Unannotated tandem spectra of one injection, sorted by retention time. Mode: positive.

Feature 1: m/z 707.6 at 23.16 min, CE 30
BEGIN PEAKS
> 60.2 | 0.21
> 63.0 | 0.22
> 63.0 | 0.19
> 71.1 | 0.22
> 74.2 | 0.19
> 113.7 | 0.20
> 130.3 | 0.22
> 131.4 | 0.19
> 138.4 | 0.19
> 145.5 | 0.20
> 222.1 | 1.00
> 250.8 | 0.22
> 276.4 | 0.20
> 298.5 | 0.21
> 301.5 | 0.30
> 400.1 | 0.20
> 470.2 | 0.21
> 571.5 | 0.21
END PEAKS

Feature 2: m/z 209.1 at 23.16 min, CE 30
BEGIN PEAKS
> 58.5 | 0.81
> 62.8 | 0.86
> 62.9 | 0.86
> 65.3 | 0.81
> 65.4 | 1.00
> 70.9 | 0.77
> 70.9 | 0.79
> 74.0 | 0.77
> 96.2 | 0.73
> 102.3 | 0.82
> 112.9 | 0.89
> 115.2 | 0.82
> 118.5 | 0.73
> 119.5 | 0.85
> 132.5 | 0.84
> 133.4 | 0.79
> 150.2 | 0.74
> 166.5 | 0.90
END PEAKS

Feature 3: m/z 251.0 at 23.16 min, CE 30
BEGIN PEAKS
> 52.3 | 0.47
> 53.0 | 0.46
> 54.7 | 0.43
> 58.8 | 0.47
> 59.6 | 0.49
> 61.0 | 0.46
> 61.5 | 0.47
> 66.0 | 0.45
> 71.7 | 0.50
> 73.8 | 0.58
> 81.9 | 0.44
> 91.1 | 0.47
> 105.6 | 0.46
> 142.0 | 0.68
> 222.6 | 0.50
> 224.2 | 0.77
> 224.3 | 1.00
> 225.1 | 0.49
END PEAKS

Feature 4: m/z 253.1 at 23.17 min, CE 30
BEGIN PEAKS
> 51.6 | 0.24
> 53.0 | 0.26
> 53.9 | 0.24
> 63.0 | 0.24
> 64.0 | 0.26
> 65.5 | 0.29
> 65.5 | 0.34
> 68.2 | 0.27
> 75.7 | 0.25
> 77.5 | 0.27
> 92.8 | 0.26
> 102.4 | 0.29
> 106.5 | 0.28
> 107.3 | 0.24
> 130.4 | 0.23
> 158.9 | 0.27
> 175.2 | 0.25
> 223.2 | 1.00
END PEAKS

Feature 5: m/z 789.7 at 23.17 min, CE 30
BEGIN PEAKS
> 77.3 | 0.33
> 94.2 | 0.31
> 98.1 | 0.26
> 150.5 | 0.28
> 164.6 | 0.25
> 176.8 | 0.27
> 221.8 | 1.00
> 221.8 | 0.58
> 238.7 | 0.27
> 249.6 | 0.25
> 271.2 | 0.26
> 301.5 | 0.50
> 319.7 | 0.27
> 431.0 | 0.28
> 485.2 | 0.28
> 522.4 | 0.27
> 539.2 | 0.26
> 726.3 | 0.28
END PEAKS

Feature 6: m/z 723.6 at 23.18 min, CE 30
BEGIN PEAKS
> 62.6 | 0.19
> 65.1 | 0.17
> 67.8 | 0.19
> 70.6 | 0.21
> 84.1 | 0.18
> 109.7 | 0.18
> 172.3 | 0.18
> 202.3 | 0.21
> 221.9 | 1.00
> 243.6 | 0.17
> 270.7 | 0.18
> 301.5 | 0.21
> 347.2 | 0.18
> 398.1 | 0.19
> 408.3 | 0.24
> 421.5 | 0.20
> 462.1 | 0.19
> 654.0 | 0.21
END PEAKS

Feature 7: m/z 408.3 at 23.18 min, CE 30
BEGIN PEAKS
> 65.0 | 0.39
> 65.0 | 0.42
> 70.5 | 0.40
> 70.6 | 0.35
> 76.7 | 0.40
> 83.9 | 0.36
> 102.1 | 0.34
> 118.5 | 0.38
> 136.5 | 0.36
> 174.2 | 0.36
> 184.6 | 0.39
> 225.6 | 1.00
> 229.9 | 0.34
> 263.9 | 0.39
> 271.1 | 0.35
> 326.1 | 0.41
> 383.7 | 0.34
> 408.0 | 0.41
END PEAKS

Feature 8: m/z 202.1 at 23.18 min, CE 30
BEGIN PEAKS
> 55.5 | 0.80
> 55.7 | 0.80
> 55.9 | 0.78
> 59.1 | 0.75
> 67.7 | 1.00
> 75.5 | 0.85
> 85.9 | 0.82
> 87.3 | 0.87
> 92.3 | 0.81
> 95.5 | 0.97
> 147.2 | 0.85
> 157.1 | 0.76
> 169.7 | 0.81
> 180.4 | 0.94
END PEAKS

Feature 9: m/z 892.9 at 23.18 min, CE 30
BEGIN PEAKS
> 71.4 | 0.41
> 77.6 | 0.44
> 77.7 | 0.43
> 84.7 | 0.40
> 88.7 | 0.41
> 109.8 | 0.47
> 126.8 | 0.41
> 160.5 | 0.44
> 163.7 | 0.40
> 170.9 | 0.41
> 192.3 | 0.39
> 235.9 | 0.40
> 301.5 | 1.00
> 301.5 | 0.90
> 391.1 | 0.39
> 408.6 | 0.50
> 730.0 | 0.49
> 793.3 | 0.43
END PEAKS

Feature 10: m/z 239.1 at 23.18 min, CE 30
BEGIN PEAKS
> 53.6 | 0.32
> 60.5 | 0.41
> 62.8 | 0.33
> 62.9 | 0.31
> 63.4 | 0.31
> 65.4 | 0.31
> 65.5 | 0.33
> 65.5 | 0.30
> 65.6 | 0.30
> 68.2 | 0.36
> 68.2 | 0.30
> 73.3 | 0.34
> 84.5 | 0.34
> 88.5 | 0.36
> 98.5 | 0.38
> 140.8 | 0.37
> 171.8 | 0.36
> 224.9 | 1.00
END PEAKS

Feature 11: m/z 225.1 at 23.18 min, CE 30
BEGIN PEAKS
> 60.5 | 0.55
> 62.9 | 0.55
> 62.9 | 0.62
> 65.4 | 0.47
> 65.5 | 0.50
> 65.5 | 0.55
> 65.5 | 0.48
> 68.1 | 0.56
> 68.1 | 0.49
> 71.0 | 0.53
> 74.1 | 0.53
> 74.1 | 0.57
> 84.5 | 0.54
> 149.1 | 0.54
> 155.5 | 0.47
> 214.6 | 0.49
> 224.9 | 1.00
> 224.9 | 0.80
END PEAKS

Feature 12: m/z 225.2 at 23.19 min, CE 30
BEGIN PEAKS
> 56.4 | 0.64
> 57.7 | 0.63
> 62.5 | 0.67
> 62.8 | 0.78
> 62.8 | 0.70
> 62.9 | 0.78
> 65.4 | 0.83
> 68.2 | 0.71
> 71.0 | 0.68
> 71.0 | 0.74
> 77.3 | 1.00
> 84.4 | 0.67
> 91.6 | 0.66
> 107.0 | 0.67
> 154.2 | 0.70
> 170.6 | 0.65
> 179.1 | 0.66
> 209.9 | 0.92
END PEAKS

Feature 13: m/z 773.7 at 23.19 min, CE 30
BEGIN PEAKS
> 61.6 | 0.58
> 65.3 | 0.57
> 74.0 | 0.57
> 74.6 | 0.60
> 80.6 | 0.60
> 84.4 | 0.60
> 84.4 | 0.54
> 84.5 | 0.68
> 102.1 | 0.57
> 115.3 | 0.70
> 140.6 | 0.59
> 174.6 | 0.69
> 183.0 | 0.60
> 216.5 | 0.59
> 224.8 | 1.00
> 262.8 | 0.55
> 270.7 | 0.53
> 724.8 | 0.62
END PEAKS

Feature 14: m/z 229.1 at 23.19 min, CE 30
BEGIN PEAKS
> 63.5 | 0.45
> 63.5 | 0.44
> 66.1 | 0.43
> 73.4 | 0.41
> 88.6 | 0.41
> 94.3 | 0.41
> 95.6 | 0.40
> 96.7 | 0.39
> 101.4 | 0.40
> 105.5 | 0.42
> 134.6 | 0.48
> 166.4 | 0.42
> 185.3 | 0.45
> 195.1 | 0.44
> 208.4 | 0.44
> 224.8 | 1.00
END PEAKS

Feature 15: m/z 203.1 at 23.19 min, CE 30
BEGIN PEAKS
> 58.5 | 0.77
> 63.0 | 0.97
> 68.2 | 0.85
> 74.1 | 0.87
> 90.1 | 0.88
> 92.8 | 0.81
> 95.1 | 0.83
> 108.7 | 0.90
> 113.2 | 1.00
> 131.8 | 0.94
END PEAKS

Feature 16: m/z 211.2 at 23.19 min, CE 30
BEGIN PEAKS
> 54.6 | 0.73
> 59.2 | 0.89
> 59.9 | 0.94
> 60.3 | 0.74
> 60.4 | 1.00
> 62.3 | 0.71
> 63.0 | 0.84
> 65.3 | 0.75
> 83.1 | 0.81
> 90.8 | 0.85
> 95.6 | 0.78
> 104.6 | 0.82
> 147.3 | 0.91
> 157.0 | 0.82
> 159.6 | 0.87
> 196.1 | 0.85
END PEAKS

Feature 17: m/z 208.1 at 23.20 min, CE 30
BEGIN PEAKS
> 56.9 | 0.76
> 58.7 | 0.84
> 66.0 | 0.82
> 68.7 | 0.88
> 70.8 | 0.85
> 71.6 | 1.00
> 93.5 | 0.91
> 145.7 | 0.82
END PEAKS

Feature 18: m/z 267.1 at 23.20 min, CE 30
BEGIN PEAKS
> 50.7 | 0.39
> 57.5 | 0.36
> 62.9 | 0.47
> 65.5 | 0.42
> 65.6 | 0.40
> 68.2 | 0.41
> 71.1 | 0.39
> 77.4 | 0.42
> 81.5 | 0.34
> 92.5 | 0.37
> 96.1 | 0.39
> 152.5 | 0.43
> 166.3 | 0.36
> 182.0 | 0.40
> 190.3 | 0.37
> 204.9 | 0.41
> 225.6 | 1.00
> 227.9 | 0.42
END PEAKS

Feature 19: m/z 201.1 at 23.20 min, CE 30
BEGIN PEAKS
> 50.7 | 0.73
> 53.1 | 0.75
> 53.2 | 0.78
> 53.5 | 0.76
> 54.7 | 0.72
> 65.6 | 0.89
> 68.3 | 0.89
> 68.3 | 0.90
> 68.3 | 0.89
> 74.2 | 0.89
> 100.9 | 0.76
> 113.6 | 0.81
> 133.3 | 0.78
> 143.6 | 0.88
> 155.0 | 1.00
> 175.0 | 0.77
END PEAKS

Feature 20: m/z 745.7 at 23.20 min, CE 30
BEGIN PEAKS
> 54.5 | 0.27
> 56.5 | 0.29
> 56.6 | 0.29
> 58.7 | 0.27
> 58.8 | 0.27
> 71.6 | 0.28
> 72.4 | 0.27
> 76.7 | 0.32
> 101.1 | 0.28
> 142.0 | 0.28
> 146.1 | 0.28
> 152.6 | 0.27
> 229.5 | 0.29
> 301.5 | 1.00
> 365.1 | 0.31
> 507.7 | 0.34
> 532.7 | 0.32
> 738.9 | 0.28
END PEAKS

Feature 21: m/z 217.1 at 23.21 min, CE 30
BEGIN PEAKS
> 57.4 | 0.57
> 60.6 | 0.58
> 64.3 | 0.56
> 65.4 | 0.69
> 65.5 | 0.65
> 65.5 | 1.00
> 68.2 | 0.73
> 71.0 | 0.77
> 71.1 | 0.66
> 84.6 | 0.74
> 88.6 | 0.63
> 92.8 | 0.62
> 100.8 | 0.61
> 101.5 | 0.57
> 108.0 | 0.60
> 123.5 | 0.59
> 161.6 | 0.61
> 190.6 | 0.65
END PEAKS

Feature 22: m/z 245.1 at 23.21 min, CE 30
BEGIN PEAKS
> 52.5 | 0.19
> 59.7 | 0.20
> 77.4 | 0.25
> 77.4 | 0.20
> 80.8 | 0.21
> 88.8 | 0.21
> 96.1 | 0.19
> 105.0 | 0.21
> 113.4 | 0.21
> 126.6 | 0.24
> 141.7 | 0.20
> 141.9 | 0.21
> 174.0 | 0.22
> 188.6 | 0.21
> 204.0 | 0.20
> 222.6 | 1.00
> 227.1 | 0.22
> 239.6 | 0.20
END PEAKS

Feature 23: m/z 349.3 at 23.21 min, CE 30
BEGIN PEAKS
> 60.4 | 0.39
> 65.4 | 0.47
> 65.9 | 0.36
> 68.4 | 0.47
> 72.3 | 0.42
> 74.0 | 0.42
> 88.4 | 0.40
> 122.0 | 0.48
> 126.1 | 0.39
> 128.6 | 0.35
> 136.6 | 0.43
> 146.8 | 0.43
> 162.2 | 0.40
> 207.3 | 0.44
> 210.9 | 0.39
> 211.3 | 0.40
> 234.1 | 0.40
> 301.5 | 1.00
END PEAKS

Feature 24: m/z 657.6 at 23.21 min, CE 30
BEGIN PEAKS
> 64.7 | 0.21
> 67.3 | 0.21
> 68.0 | 0.23
> 71.0 | 0.27
> 74.0 | 0.23
> 74.1 | 0.22
> 75.5 | 0.21
> 89.6 | 0.22
> 108.4 | 0.21
> 113.1 | 0.22
> 134.3 | 0.25
> 149.5 | 0.23
> 212.4 | 0.24
> 217.8 | 0.28
> 223.1 | 1.00
> 252.8 | 0.23
> 557.1 | 0.22
> 647.2 | 0.26
END PEAKS

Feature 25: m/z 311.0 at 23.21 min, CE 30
BEGIN PEAKS
> 56.6 | 0.27
> 63.4 | 0.28
> 66.0 | 0.27
> 69.4 | 0.26
> 74.7 | 0.31
> 76.8 | 0.29
> 81.5 | 0.28
> 84.6 | 0.32
> 85.4 | 0.26
> 87.5 | 0.26
> 91.1 | 0.27
> 102.1 | 0.28
> 115.1 | 0.27
> 164.2 | 0.27
> 223.1 | 1.00
> 229.6 | 0.27
> 240.7 | 0.27
> 301.5 | 0.31
END PEAKS

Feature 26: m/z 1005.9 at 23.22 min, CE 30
BEGIN PEAKS
> 77.4 | 0.57
> 84.5 | 0.57
> 88.5 | 0.64
> 88.7 | 0.55
> 92.4 | 0.57
> 92.9 | 0.60
> 170.1 | 0.69
> 216.8 | 0.57
> 224.2 | 1.00
> 224.2 | 0.67
> 266.3 | 0.56
> 300.6 | 0.61
> 408.8 | 0.62
> 605.9 | 0.69
> 683.0 | 0.72
> 697.4 | 0.56
> 757.2 | 0.63
> 795.2 | 0.60
END PEAKS

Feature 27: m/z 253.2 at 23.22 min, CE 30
BEGIN PEAKS
> 55.5 | 0.14
> 57.5 | 0.14
> 62.2 | 0.17
> 62.9 | 0.16
> 71.1 | 0.23
> 72.0 | 0.17
> 74.2 | 0.18
> 74.2 | 0.17
> 76.8 | 0.18
> 77.4 | 0.15
> 83.9 | 0.15
> 98.2 | 0.17
> 221.5 | 1.00
END PEAKS

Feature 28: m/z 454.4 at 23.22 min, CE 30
BEGIN PEAKS
> 57.2 | 0.37
> 65.3 | 0.40
> 71.2 | 0.40
> 88.5 | 0.37
> 97.4 | 0.40
> 106.5 | 0.37
> 113.3 | 0.41
> 126.6 | 0.37
> 170.0 | 0.42
> 182.7 | 0.45
> 219.7 | 0.44
> 225.0 | 1.00
> 233.5 | 0.49
> 237.8 | 0.41
> 251.1 | 0.39
> 263.2 | 0.40
> 273.2 | 0.41
> 321.1 | 0.49
END PEAKS

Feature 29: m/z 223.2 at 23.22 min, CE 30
BEGIN PEAKS
> 51.8 | 0.80
> 59.6 | 0.89
> 61.0 | 1.00
> 61.1 | 0.93
> 61.9 | 0.90
> 63.5 | 0.84
> 63.5 | 0.78
> 65.9 | 0.82
> 66.0 | 0.90
> 71.6 | 0.89
> 75.9 | 0.81
> 96.4 | 0.80
> 114.4 | 0.77
> 138.6 | 0.84
> 141.6 | 0.82
> 153.6 | 0.89
> 166.4 | 0.94
> 195.6 | 0.80
END PEAKS

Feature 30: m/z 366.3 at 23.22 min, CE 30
BEGIN PEAKS
> 66.7 | 0.28
> 70.6 | 0.28
> 71.0 | 0.29
> 74.1 | 0.32
> 77.5 | 0.31
> 84.7 | 0.29
> 100.0 | 0.27
> 102.5 | 0.38
> 107.6 | 0.29
> 115.3 | 0.29
> 119.2 | 0.30
> 154.0 | 0.29
> 212.3 | 0.30
> 223.8 | 1.00
> 224.2 | 0.31
> 243.4 | 0.28
> 247.0 | 0.35
> 301.5 | 0.31
END PEAKS

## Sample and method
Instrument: Thermo Q Exactive HF-X Orbitrap
Run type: pooled QC
Method: reversed phase C30, polarity switching
Sample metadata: sample source: Plasma VLDL Fraction; material: Blood (plasma); sec fraction: QC Pool; chromatography: Reversed phase; Thermo Accucore C30 (150 x 2.1 mm, 2.6 µm)
Data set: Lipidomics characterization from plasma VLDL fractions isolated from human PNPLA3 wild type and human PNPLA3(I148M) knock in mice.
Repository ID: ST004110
